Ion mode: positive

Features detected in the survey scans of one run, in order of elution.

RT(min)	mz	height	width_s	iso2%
16.52	273.171	3.1e1	5	-
16.52	578.549	3.1e1	4	-
16.52	406.330	2.9e1	4	-
16.52	595.595	2.7e1	3	-
16.52	617.595	2.2e1	6	-
16.52	603.566	1.8e1	6	-
16.52	629.560	1.3e1	4	-
16.52	173.079	1.0e1	5	-
16.52	616.156	7.1e0	3	-
16.53	616.569	2.7e1	13	-
16.53	574.534	2.1e1	8	-
16.54	626.195	2.3e1	10	-
16.54	587.527	1.9e1	13	-
16.54	627.563	1.7e1	6	-
16.55	568.571	3.1e1	2	-
16.55	615.564	1.8e1	4	-
16.55	598.537	1.8e1	4	-
16.55	569.588	1.4e1	5	-
16.55	339.350	1.3e1	3	-
16.55	511.480	1.1e1	4	-
16.56	564.541	3.1e1	7	-
16.56	496.476	1.2e1	4	-
16.57	552.539	3.5e1	5	-
16.57	595.611	2.1e1	3	-
16.57	570.455	1.6e1	4	-
16.57	157.084	1.5e1	4	-
16.57	158.959	7.1e0	6	-
16.57	632.617	3.1e1	7	-
16.57	625.561	2.6e1	4	-
16.57	551.541	1.9e1	6	-
16.57	569.482	1.3e1	4	-
16.58	630.585	3.0e1	5	-
16.58	611.179	2.4e1	4	-
16.58	565.549	2.4e1	10	-
16.58	613.187	1.2e1	4	-
16.58	614.185	1.1e1	5	-
16.58	354.280	7.0e0	4	-
16.58	274.174	6.1e0	6	-
16.59	518.458	1.6e1	6	-
16.59	720.698	1.3e1	4	-
16.59	243.887	1.0e1	7	-
16.60	617.583	2.5e1	4	-
16.60	511.520	8.1e0	3	-
16.60	111.524	7.1e0	3	-
16.61	554.558	3.2e1	4	-
16.61	550.517	2.9e1	5	-
16.61	676.661	2.0e1	4	-
16.61	702.691	1.5e1	5	-
16.61	722.656	8.1e0	4	-
16.62	578.567	4.2e1	8	-
16.62	605.566	2.2e1	6	-
16.62	561.523	1.4e1	7	-
16.62	570.477	2.0e1	5	-
16.62	615.551	1.6e1	3	-
16.62	136.022	1.3e1	4	-
16.62	480.457	1.1e1	4	-
16.62	689.650	1.1e1	4	-
16.62	158.967	1.0e1	3	-
16.63	552.548	3.3e1	8	-
16.63	662.650	2.6e1	5	-
16.63	629.560	2.1e1	3	-
16.63	534.504	1.3e1	6	-
16.63	186.979	1.3e1	4	-
16.64	628.565	2.2e1	4	-
16.64	558.491	9.1e0	3	-
16.64	190.959	6.1e0	6	-
16.65	642.588	2.5e1	3	-
16.65	274.174	6.1e0	6	-
16.65	514.545	6.1e0	4	-
16.67	580.582	3.6e1	6	-
16.67	399.313	2.3e1	5	-
16.67	559.487	1.4e1	3	-
16.67	477.410	1.0e1	5	-
16.68	436.350	4.2e1	5	-
16.68	397.334	1.1e1	7	-
16.68	552.536	3.0e1	4	-
16.68	576.552	2.6e1	7	-
16.68	540.528	2.3e1	3	-
16.68	538.525	2.3e1	4	-
16.68	521.485	1.4e1	6	-
16.68	140.998	1.3e1	5	-
16.69	608.604	4.1e1	6	-
16.69	273.171	3.5e1	6	-
16.70	620.605	3.4e1	9	-
16.70	578.558	2.9e1	5	-
16.70	571.465	1.4e1	4	-
16.71	618.599	2.6e1	6	-
16.71	587.512	2.1e1	5	-
16.72	660.647	3.2e1	9	-
16.72	607.593	2.7e1	4	-
16.72	616.585	2.3e1	3	-
16.72	480.452	1.1e1	6	-
16.72	495.456	5.1e0	4	-
16.73	608.617	3.8e1	9	-
16.73	678.668	2.8e1	4	-
16.73	565.536	2.5e1	9	-
16.73	588.538	1.6e1	4	-
16.73	105.956	1.1e1	15	-
16.73	182.190	3.8e1	10	-
16.73	566.567	3.1e1	5	-
